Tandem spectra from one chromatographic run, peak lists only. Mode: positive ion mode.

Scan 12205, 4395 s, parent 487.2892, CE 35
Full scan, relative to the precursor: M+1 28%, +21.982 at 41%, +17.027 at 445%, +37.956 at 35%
Minor (10-30%): [471.435, 442.173, 433.986, 412.917, 410.802, 399.941, 393.959, 367.170, 326.212, 284.340, 255.058, 204.220, 177.182]
Major (30-70%): [460.430, 430.318, 225.217, 221.191]
Dominant (>70%): [470.318]

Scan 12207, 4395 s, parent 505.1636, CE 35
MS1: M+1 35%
Trace (<10%): [488.106, 487.429, 461.282, 425.366, 380.295, 344.364, 313.135, 311.247, 307.269, 301.951, 263.812, 256.180, 255.279, 227.074, 211.211]
Minor (10-30%): [254.229, 253.126]
Dominant (>70%): [263.152]

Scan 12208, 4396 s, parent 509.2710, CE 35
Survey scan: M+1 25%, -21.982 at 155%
Trace (<10%): [463.199, 453.313, 427.404, 395.064, 375.395, 314.943, 269.271, 260.098, 204.128]
Minor (10-30%): [491.376, 490.564, 449.411, 401.195, 329.119, 185.095]
Major (30-70%): [347.228]
Dominant (>70%): [259.112, 203.071]

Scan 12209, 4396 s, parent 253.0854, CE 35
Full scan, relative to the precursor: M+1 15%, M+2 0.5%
Trace (<10%): [237.073, 226.062, 210.991, 198.156, 197.094, 187.153, 185.237, 169.006, 167.030, 130.949, 129.028]
Minor (10-30%): [240.095, 239.004, 227.045, 130.043]
Major (30-70%): [150.928]
Dominant (>70%): [153.034, 151.973]

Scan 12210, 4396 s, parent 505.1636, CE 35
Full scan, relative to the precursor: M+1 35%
Trace (<10%): [498.081, 488.327, 479.314, 472.121, 461.454, 417.422, 390.734, 389.481, 351.286, 333.375, 283.202, 273.010, 256.129, 254.052]
Minor (10-30%): [489.394, 447.331, 253.154]
Dominant (>70%): [263.326]

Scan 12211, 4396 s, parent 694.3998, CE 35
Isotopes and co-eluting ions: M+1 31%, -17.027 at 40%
Minor (10-30%): [675.297, 673.359, 658.744, 631.542, 579.252, 560.267, 552.362, 520.329, 515.068, 514.408, 460.932, 453.326, 432.924, 272.074]
Major (30-70%): [676.344, 496.993, 440.290]
Dominant (>70%): [353.155]

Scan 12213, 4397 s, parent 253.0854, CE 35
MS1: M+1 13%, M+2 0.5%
Trace (<10%): [237.105, 225.032, 219.168, 199.012, 198.119, 178.937, 169.118, 168.148, 131.073, 128.999]
Minor (10-30%): [240.112, 238.974, 227.152, 226.127, 130.030]
Major (30-70%): [151.022]
Dominant (>70%): [152.911, 151.970]

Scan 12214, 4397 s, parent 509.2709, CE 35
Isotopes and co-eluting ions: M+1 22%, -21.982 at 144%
Trace (<10%): [492.440, 472.966, 465.290, 463.165, 453.277, 407.079, 401.261, 348.307, 337.181, 335.302, 287.236]
Minor (10-30%): [490.765, 449.014, 185.039]
Major (30-70%): [491.472]
Dominant (>70%): [347.269, 259.096, 203.066]

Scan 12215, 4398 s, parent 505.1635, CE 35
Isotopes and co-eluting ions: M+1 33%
Minor (10-30%): [479.358, 447.155, 433.220, 426.342, 363.396, 355.288, 313.303, 295.286, 288.993, 271.319, 254.270, 242.043, 185.989]
Major (30-70%): [264.241, 255.222, 253.078, 211.078]
Dominant (>70%): [489.461]

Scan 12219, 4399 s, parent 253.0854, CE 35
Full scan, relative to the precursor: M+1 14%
Trace (<10%): [237.116, 226.151, 199.251, 195.142, 185.221, 181.145, 169.195, 167.005, 131.000, 128.975, 104.031]
Minor (10-30%): [239.051, 227.090, 129.978]
Major (30-70%): [240.096]
Dominant (>70%): [153.050, 152.016, 150.992]

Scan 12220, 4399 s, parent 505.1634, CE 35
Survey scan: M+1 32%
Minor (10-30%): [445.294, 419.391, 393.243, 335.171, 275.009, 264.962]
Major (30-70%): [449.261, 447.134, 389.269, 381.186, 313.102, 296.844, 264.140, 256.881, 254.204, 253.032]
Dominant (>70%): [489.149, 255.196]

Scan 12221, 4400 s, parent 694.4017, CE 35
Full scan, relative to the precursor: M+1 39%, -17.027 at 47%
Minor (10-30%): [633.950, 559.942, 546.240, 497.276, 457.885, 441.191, 437.008, 309.366, 271.332, 236.124]
Major (30-70%): [551.380, 514.696, 512.023, 442.223]
Dominant (>70%): [676.750, 676.108, 659.194, 353.154]

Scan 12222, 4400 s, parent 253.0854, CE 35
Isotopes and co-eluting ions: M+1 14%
Trace (<10%): [211.129, 197.120, 168.937, 151.992, 128.930, 104.968]
Minor (10-30%): [238.057, 225.010]
Dominant (>70%): [151.025]

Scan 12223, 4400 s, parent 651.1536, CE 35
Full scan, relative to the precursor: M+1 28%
Trace (<10%): [634.247, 566.174, 476.185, 475.442, 454.484, 453.269, 439.118, 434.194, 433.066]
Minor (10-30%): [525.414, 519.119]
Dominant (>70%): [520.098, 272.012, 271.051]

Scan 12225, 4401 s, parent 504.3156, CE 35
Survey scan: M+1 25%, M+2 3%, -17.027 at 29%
Major (30-70%): [495.322, 485.943, 448.825, 351.281]
Dominant (>70%): [477.315, 388.796, 372.319]

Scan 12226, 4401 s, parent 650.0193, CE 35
Trace (<10%): [632.089, 631.023, 621.604, 613.534, 533.422, 309.231, 308.190]
Minor (10-30%): [603.848, 351.995]
Major (30-70%): [524.009]
Dominant (>70%): [398.014]

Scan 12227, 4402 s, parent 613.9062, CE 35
Minor (10-30%): [596.512, 594.569, 567.192, 555.457, 553.441, 531.844, 487.798, 443.469, 369.314, 306.911, 218.118]
Major (30-70%): [569.362, 568.205, 564.433, 413.375, 401.300, 361.170]
Dominant (>70%): [595.461]

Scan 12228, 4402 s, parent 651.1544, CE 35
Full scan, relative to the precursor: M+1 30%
Trace (<10%): [608.098, 566.222, 565.372, 525.527, 524.848, 476.125, 453.374, 439.310, 434.083, 399.124]
Minor (10-30%): [519.079]
Dominant (>70%): [520.129, 272.055, 271.048]

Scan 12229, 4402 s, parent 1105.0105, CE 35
Minor (10-30%): [779.288, 654.570, 519.108]
Major (30-70%): [934.431, 888.811, 712.943, 694.095]
Dominant (>70%): [941.985]

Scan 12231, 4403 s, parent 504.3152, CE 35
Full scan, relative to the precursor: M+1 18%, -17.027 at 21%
Minor (10-30%): [374.243]
Major (30-70%): [486.908, 461.191, 443.257, 393.284, 250.177]
Dominant (>70%): [486.224, 460.435]

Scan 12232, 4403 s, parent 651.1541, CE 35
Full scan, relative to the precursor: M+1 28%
Trace (<10%): [565.134, 475.112, 433.072, 403.186, 398.103]
Major (30-70%): [524.379, 519.108]
Dominant (>70%): [271.056]

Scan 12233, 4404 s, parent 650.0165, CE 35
Trace (<10%): [632.556, 631.252, 621.701, 604.125, 565.560, 519.413, 309.077, 307.976, 271.040]
Minor (10-30%): [603.270, 352.105]
Major (30-70%): [524.074]
Dominant (>70%): [398.027]

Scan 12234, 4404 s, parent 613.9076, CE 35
Minor (10-30%): [596.449, 590.393, 583.132, 568.502, 567.507, 556.463, 553.392, 525.252, 487.043, 463.748, 395.154, 383.224, 373.318, 361.190, 356.951, 217.222]
Major (30-70%): [413.294]
Dominant (>70%): [595.408]

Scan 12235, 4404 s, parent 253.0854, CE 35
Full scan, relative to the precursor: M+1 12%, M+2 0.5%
Trace (<10%): [197.075, 179.049, 169.079, 167.088, 152.050]
Minor (10-30%): [238.026, 225.174, 129.004]
Dominant (>70%): [150.946]

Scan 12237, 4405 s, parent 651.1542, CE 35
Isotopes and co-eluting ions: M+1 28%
Trace (<10%): [565.060, 475.174, 433.086, 399.075, 398.037]
Major (30-70%): [524.382, 519.084]
Dominant (>70%): [271.030]

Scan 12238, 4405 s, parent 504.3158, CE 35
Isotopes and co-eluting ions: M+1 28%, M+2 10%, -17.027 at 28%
Minor (10-30%): [486.499, 475.899, 460.334, 429.803, 331.206, 327.055, 270.867, 178.096]
Major (30-70%): [458.183, 445.053, 372.442, 324.100, 313.268]
Dominant (>70%): [444.275]

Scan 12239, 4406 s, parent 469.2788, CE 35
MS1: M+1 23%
Trace (<10%): [235.065]
Minor (10-30%): [451.457, 433.212, 377.284, 323.148, 305.279, 289.145, 287.256, 249.202, 239.201, 231.047, 215.130, 180.783, 159.085]
Major (30-70%): [450.825, 415.462, 233.228]
Dominant (>70%): [307.269]

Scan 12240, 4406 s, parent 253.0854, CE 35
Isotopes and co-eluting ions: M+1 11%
Trace (<10%): [225.075, 197.122, 179.184, 167.150, 152.067]
Minor (10-30%): [238.105, 129.000]
Dominant (>70%): [151.040]

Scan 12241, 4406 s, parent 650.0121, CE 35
Trace (<10%): [631.140, 591.228, 270.994]
Minor (10-30%): [603.914, 352.003]
Major (30-70%): [524.119]
Dominant (>70%): [397.891]

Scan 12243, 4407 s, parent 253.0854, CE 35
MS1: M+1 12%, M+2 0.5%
Trace (<10%): [239.142, 238.075, 225.136, 197.106, 185.114, 179.089, 167.011, 152.069, 128.909, 102.973]
Dominant (>70%): [150.985]

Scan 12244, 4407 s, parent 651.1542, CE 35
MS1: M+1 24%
Trace (<10%): [565.080, 475.151, 433.092, 398.044]
Major (30-70%): [524.363, 519.080]
Dominant (>70%): [271.034]

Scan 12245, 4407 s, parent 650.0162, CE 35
Trace (<10%): [631.262, 614.251, 613.316, 603.086, 577.353, 519.323, 501.081, 309.351, 308.048, 271.008]
Minor (10-30%): [604.044, 352.098]
Major (30-70%): [524.046]
Dominant (>70%): [398.060]

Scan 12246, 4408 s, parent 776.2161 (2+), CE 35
Minor (10-30%): [759.108, 740.776, 691.090, 653.992, 641.267, 627.383, 626.134, 585.325, 579.380, 557.370, 549.991, 548.788, 523.142, 419.655]
Major (30-70%): [767.292, 647.282, 453.093]
Dominant (>70%): [758.246]

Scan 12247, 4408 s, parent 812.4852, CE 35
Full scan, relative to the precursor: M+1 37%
Minor (10-30%): [794.492, 770.021, 768.448, 620.268, 543.058, 412.970, 410.982, 409.170, 281.228]
Major (30-70%): [586.995, 367.107, 294.798, 262.862, 235.007]
Dominant (>70%): [776.756, 685.626, 323.054, 251.057]

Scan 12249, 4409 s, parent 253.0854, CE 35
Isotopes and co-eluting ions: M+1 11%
Trace (<10%): [225.132, 197.144, 185.002, 169.007, 167.200, 165.120, 152.041, 95.014]
Minor (10-30%): [238.132, 129.116]
Dominant (>70%): [150.966]

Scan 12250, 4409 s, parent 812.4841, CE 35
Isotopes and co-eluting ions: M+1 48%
Minor (10-30%): [768.443, 611.822, 409.245, 367.117]
Major (30-70%): [794.193, 776.490, 774.766, 685.846, 560.116, 307.025, 293.239, 250.952, 235.103]
Dominant (>70%): [734.445, 685.081, 322.979, 278.927, 263.084]

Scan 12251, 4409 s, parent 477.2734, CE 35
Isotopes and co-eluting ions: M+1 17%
Trace (<10%): [459.147]
Dominant (>70%): [335.308]

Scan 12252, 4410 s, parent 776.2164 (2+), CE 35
Major (30-70%): [757.070, 693.516, 614.578, 586.292, 585.275, 561.490, 547.583, 531.089, 523.807, 503.959, 484.418, 472.660, 375.319, 364.984, 233.283]
Dominant (>70%): [808.437, 505.378, 467.362]

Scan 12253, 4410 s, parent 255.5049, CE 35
Trace (<10%): [253.129, 241.018, 239.037, 185.042, 181.081, 179.077, 169.121, 157.057, 153.987, 131.038, 129.989]
Minor (10-30%): [240.024, 227.189, 199.195, 129.048]
Major (30-70%): [151.067]
Dominant (>70%): [152.991, 152.016]

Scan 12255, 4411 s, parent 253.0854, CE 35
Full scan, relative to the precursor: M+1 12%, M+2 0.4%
Trace (<10%): [225.116, 197.154, 185.075, 179.149, 169.059, 167.057, 152.111, 129.002]
Minor (10-30%): [238.045]
Dominant (>70%): [150.984]

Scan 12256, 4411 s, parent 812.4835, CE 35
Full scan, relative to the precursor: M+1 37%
Minor (10-30%): [776.864, 776.019, 685.055, 453.249, 307.109, 295.022, 251.235]
Major (30-70%): [588.858, 560.113, 542.761, 498.445, 455.029, 366.866, 323.038, 235.122]
Dominant (>70%): [686.244, 278.841, 263.085]

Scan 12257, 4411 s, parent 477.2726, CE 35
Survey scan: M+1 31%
Trace (<10%): [459.183]
Dominant (>70%): [335.241]

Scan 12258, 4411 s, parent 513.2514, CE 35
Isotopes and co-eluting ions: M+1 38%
Trace (<10%): [481.109, 471.864, 423.323, 323.356, 259.121, 191.103, 175.156]
Minor (10-30%): [493.177, 467.322, 453.407, 441.743, 439.371, 381.235, 341.082, 299.322, 244.832]
Major (30-70%): [495.161]
Dominant (>70%): [253.122]

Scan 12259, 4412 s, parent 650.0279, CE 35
Trace (<10%): [631.346, 622.003, 604.744, 561.484, 501.116, 479.821, 415.405, 351.941, 315.088, 311.112, 308.038]
Minor (10-30%): [603.772]
Major (30-70%): [524.142]
Dominant (>70%): [397.983]

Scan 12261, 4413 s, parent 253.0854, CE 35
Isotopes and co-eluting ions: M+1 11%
Trace (<10%): [239.131, 226.163, 225.072, 197.124, 167.138]
Minor (10-30%): [238.114, 152.030, 129.005]
Dominant (>70%): [150.970]

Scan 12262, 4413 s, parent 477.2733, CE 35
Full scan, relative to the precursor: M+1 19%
Trace (<10%): [459.190]
Dominant (>70%): [335.380]

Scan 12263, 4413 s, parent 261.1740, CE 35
Trace (<10%): [245.971]
Major (30-70%): [243.228, 162.991]
Dominant (>70%): [145.056]

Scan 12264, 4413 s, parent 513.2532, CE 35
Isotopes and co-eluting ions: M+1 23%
Trace (<10%): [491.071, 469.563, 439.361, 415.352, 387.265, 383.181, 373.188, 329.238, 323.322, 309.358, 307.174, 261.324, 255.065, 210.851, 181.086]
Minor (10-30%): [495.371, 467.111]
Dominant (>70%): [253.052]

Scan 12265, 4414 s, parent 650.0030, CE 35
Trace (<10%): [632.709, 631.254, 621.499, 619.376, 519.693, 518.953, 501.109, 415.101, 369.001, 311.253, 308.135, 271.244]
Minor (10-30%): [604.007, 352.135]
Major (30-70%): [524.139]
Dominant (>70%): [398.008]

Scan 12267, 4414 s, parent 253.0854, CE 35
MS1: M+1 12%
Trace (<10%): [226.119, 225.072, 197.124, 186.051, 179.045, 129.982, 128.981]
Minor (10-30%): [239.115, 238.074]
Major (30-70%): [151.955]
Dominant (>70%): [150.949]

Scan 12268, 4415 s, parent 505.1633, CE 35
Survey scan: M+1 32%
Trace (<10%): [458.960, 433.125, 298.926]
Minor (10-30%): [488.231, 477.222, 469.307, 447.314, 445.334, 431.197, 424.161, 419.321, 413.904, 366.322, 301.355]
Major (30-70%): [312.919, 254.318, 253.148]
Dominant (>70%): [487.288]

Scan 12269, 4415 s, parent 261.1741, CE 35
Trace (<10%): [233.283, 215.245]
Major (30-70%): [243.164, 163.032]
Dominant (>70%): [145.006]

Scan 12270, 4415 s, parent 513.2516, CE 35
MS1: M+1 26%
Trace (<10%): [477.431, 469.264, 455.214, 453.316, 439.254, 387.151, 355.300, 327.176, 313.130, 249.219, 172.214]
Minor (10-30%): [495.211, 466.994, 384.168, 381.393, 353.303, 267.128]
Dominant (>70%): [253.163]

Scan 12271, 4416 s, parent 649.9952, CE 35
Trace (<10%): [632.239, 621.139, 589.243, 561.438, 523.032, 519.312, 435.262, 397.317, 315.219, 311.260, 308.086, 271.126]
Minor (10-30%): [631.305, 603.887, 501.197, 352.168]
Major (30-70%): [524.120]
Dominant (>70%): [397.976]

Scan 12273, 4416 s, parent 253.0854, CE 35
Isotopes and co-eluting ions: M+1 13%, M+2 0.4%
Trace (<10%): [239.212, 226.101, 225.187, 198.147, 197.087, 183.098, 169.171, 167.090, 130.004]
Minor (10-30%): [238.168, 129.036]
Major (30-70%): [151.980]
Dominant (>70%): [151.068]

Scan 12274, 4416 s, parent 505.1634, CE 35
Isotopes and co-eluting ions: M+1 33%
Minor (10-30%): [470.220, 469.240, 446.460, 444.430, 369.372, 341.700, 321.133, 315.347, 301.201, 270.974, 254.238, 253.079, 249.082, 149.024]
Major (30-70%): [445.208, 313.025, 255.010]
Dominant (>70%): [487.240]

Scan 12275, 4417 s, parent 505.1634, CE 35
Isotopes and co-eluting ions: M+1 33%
Trace (<10%): [492.531, 448.314, 434.503, 424.687, 371.325, 313.326, 288.224, 148.943]
Minor (10-30%): [497.422, 487.187, 459.778, 447.175, 404.220, 312.697, 255.000]
Major (30-70%): [488.472, 253.125]
Dominant (>70%): [254.085]

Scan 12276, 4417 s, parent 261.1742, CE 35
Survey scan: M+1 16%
Major (30-70%): [243.212, 162.958]
Dominant (>70%): [145.009]

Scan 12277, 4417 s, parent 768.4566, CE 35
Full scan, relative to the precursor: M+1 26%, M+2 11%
Minor (10-30%): [602.260, 542.941, 480.912, 411.145, 410.360, 350.821, 307.288]
Major (30-70%): [732.479, 661.161, 455.078, 394.848, 367.060, 322.894, 294.852, 278.973, 235.134]
Dominant (>70%): [262.990, 250.958]

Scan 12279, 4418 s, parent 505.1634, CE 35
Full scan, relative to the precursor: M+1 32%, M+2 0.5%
Minor (10-30%): [486.353, 461.493, 447.301, 423.375, 420.376, 396.278, 325.347, 311.184, 309.334, 301.158, 296.828, 283.273, 255.207, 222.058]
Major (30-70%): [407.122, 254.290]
Dominant (>70%): [487.407, 252.982]

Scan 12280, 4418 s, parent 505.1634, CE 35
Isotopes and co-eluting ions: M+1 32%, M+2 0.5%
Trace (<10%): [497.731, 462.799, 444.280, 410.725, 349.167, 327.243, 313.301, 301.141, 252.288]
Minor (10-30%): [490.386, 488.373, 487.516, 398.336, 302.061, 282.158, 254.891]
Dominant (>70%): [254.126, 253.070]

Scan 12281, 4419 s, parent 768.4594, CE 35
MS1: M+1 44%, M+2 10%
Minor (10-30%): [660.900, 581.173, 543.104, 498.918, 367.005, 339.026, 306.978, 295.090, 265.154]
Major (30-70%): [732.793, 410.953, 323.031, 321.122, 235.078, 218.928]
Dominant (>70%): [278.985, 263.108, 250.974]

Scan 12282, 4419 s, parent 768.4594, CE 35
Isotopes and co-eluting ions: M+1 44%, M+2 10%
Major (30-70%): [734.040, 567.528, 455.430, 454.652, 411.980, 332.951, 323.150, 296.013, 294.919, 279.938, 278.708, 263.954, 262.904, 251.067]
Dominant (>70%): [751.314, 367.931, 252.109, 235.016]

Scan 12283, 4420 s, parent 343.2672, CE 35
Trace (<10%): [315.377, 307.250]
Minor (10-30%): [314.349]
Dominant (>70%): [325.290]

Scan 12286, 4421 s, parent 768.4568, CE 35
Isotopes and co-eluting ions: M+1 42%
Minor (10-30%): [749.768, 643.231, 642.353, 515.785, 394.842, 364.951, 359.192, 338.896]
Major (30-70%): [455.114, 411.029, 367.043, 279.006, 263.059, 219.058]
Dominant (>70%): [732.735, 322.983, 251.101, 234.961]

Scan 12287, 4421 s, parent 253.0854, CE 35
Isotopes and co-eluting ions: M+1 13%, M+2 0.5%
Trace (<10%): [226.232, 218.909, 199.167, 198.250, 186.172, 177.102, 130.978, 128.975, 123.092, 102.978]
Minor (10-30%): [240.064, 239.223, 237.054, 227.094, 129.855]
Major (30-70%): [150.988]
Dominant (>70%): [153.044, 151.973]

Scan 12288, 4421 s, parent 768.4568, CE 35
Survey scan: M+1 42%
Minor (10-30%): [751.596, 750.983, 733.514, 723.303, 690.838, 606.946, 499.960, 454.896, 410.981, 279.975]
Major (30-70%): [455.848, 366.272, 322.882, 278.981, 263.159, 219.269]
Dominant (>70%): [251.089, 234.980]

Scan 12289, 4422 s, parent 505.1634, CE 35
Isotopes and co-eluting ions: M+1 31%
Minor (10-30%): [463.543, 433.422, 421.455, 405.158, 392.940, 375.244, 268.215, 257.188, 255.245, 241.075]
Major (30-70%): [461.109, 449.361, 445.194, 419.323, 313.698, 256.174, 237.249]
Dominant (>70%): [489.132]

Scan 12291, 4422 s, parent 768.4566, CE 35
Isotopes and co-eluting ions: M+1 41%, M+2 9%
Minor (10-30%): [733.871, 542.793, 324.149, 220.213]
Major (30-70%): [751.289, 438.769, 410.323, 368.073, 367.196, 349.039, 323.223, 280.107, 264.119, 252.147, 250.864, 234.986]
Dominant (>70%): [278.950, 263.118]

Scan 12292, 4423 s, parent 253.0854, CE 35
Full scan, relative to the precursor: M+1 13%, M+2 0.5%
Trace (<10%): [239.010, 237.947, 218.944, 201.056, 199.165, 187.055, 167.106, 131.001]
Minor (10-30%): [237.044, 227.164, 226.122, 209.033, 130.094, 129.162]
Major (30-70%): [240.015]
Dominant (>70%): [153.051, 151.985, 150.962]

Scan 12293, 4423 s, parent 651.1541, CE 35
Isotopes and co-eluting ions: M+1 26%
Trace (<10%): [634.249, 607.700, 566.328, 565.583, 501.686, 476.063, 475.066, 434.039, 433.192]
Minor (10-30%): [519.072]
Dominant (>70%): [520.066, 272.073, 271.039]

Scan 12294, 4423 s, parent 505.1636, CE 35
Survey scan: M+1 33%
Minor (10-30%): [446.152, 407.339, 321.191, 314.984, 195.155]
Major (30-70%): [488.967, 488.323, 447.391, 422.263, 417.385, 391.046, 372.282, 361.001, 339.223, 325.257, 313.182, 253.041]
Dominant (>70%): [489.594]

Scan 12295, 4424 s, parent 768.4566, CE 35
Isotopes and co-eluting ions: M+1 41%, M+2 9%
Major (30-70%): [726.627, 698.087, 668.040, 582.179, 543.041, 539.566, 508.593, 468.006, 374.305, 340.791, 339.887, 324.138, 322.721, 311.212, 307.985, 263.159]
Dominant (>70%): [278.745, 265.060]

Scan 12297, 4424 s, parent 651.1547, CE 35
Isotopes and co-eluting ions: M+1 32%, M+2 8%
Trace (<10%): [634.154, 566.215, 565.363, 476.024, 434.234, 433.327]
Minor (10-30%): [519.048]
Dominant (>70%): [520.088, 272.099, 271.025]

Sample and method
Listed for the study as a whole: Petroselinum crispum, blank sample
MS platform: LTQ-FT (Thermo Fisher Scientific)
Run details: organism: Petroselinum crispum; cultivar: Paramount; treatment: greenhouse grown, 15N labeled; tissue: shoot
Project: LC-MS analysis of parsley
Repository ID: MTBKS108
